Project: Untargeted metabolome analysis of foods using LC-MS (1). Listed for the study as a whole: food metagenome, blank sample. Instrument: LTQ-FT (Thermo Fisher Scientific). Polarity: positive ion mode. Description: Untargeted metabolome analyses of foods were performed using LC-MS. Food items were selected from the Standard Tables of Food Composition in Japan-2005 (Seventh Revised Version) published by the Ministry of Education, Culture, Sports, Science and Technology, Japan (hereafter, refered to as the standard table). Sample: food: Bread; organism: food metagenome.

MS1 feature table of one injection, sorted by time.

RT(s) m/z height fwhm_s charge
5645 836.533 7.9e3 109 -
5647 678.479 1.7e4 42 1
5647 785.583 1.4e4 466 -
5647 770.449 1.2e4 22 -
5647 677.024 8.2e3 40 -
5647 563.833 7.9e3 125 -
5651 360.311 1.8e4 26 -
5651 365.266 1.5e4 19 -
5651 394.612 8.4e3 41 -
5654 343.284 8.0e4 34 1
5654 363.250 1.3e4 38 -
5654 325.274 1.1e4 47 -
5654 768.561 1.1e4 54 -
5654 530.331 9.3e3 21 -
5657 358.295 4.5e4 41 1
5657 259.227 1.7e4 29 -
5657 241.216 1.1e4 37 -
5657 818.597 8.7e3 58 -
5660 323.257 1.1e4 34 -
5660 775.412 9.1e3 33 -
5664 801.387 1.6e4 25 1
5664 372.311 1.5e4 29 -
5664 761.398 1.1e4 19 -
5664 954.592 8.7e3 38 -
5664 631.495 8.6e3 72 -
5664 444.311 8.2e3 19 -
5668 796.433 3.5e4 25 1
5668 293.211 9.7e3 31 -
5668 852.566 8.1e3 34 -
5671 634.454 1.8e4 47 1
5671 385.259 1.6e4 31 -
5671 341.254 1.2e4 21 -
5671 403.269 1.1e4 22 -
5673 629.480 9.3e3 67 1
5676 342.242 3.1e4 25 1
5682 804.476 8.8e3 79 -
5685 456.311 5.3e4 24 1
5685 474.379 8.9e3 46 -
5685 748.519 8.5e3 44 -
5688 503.285 2.0e4 22 -
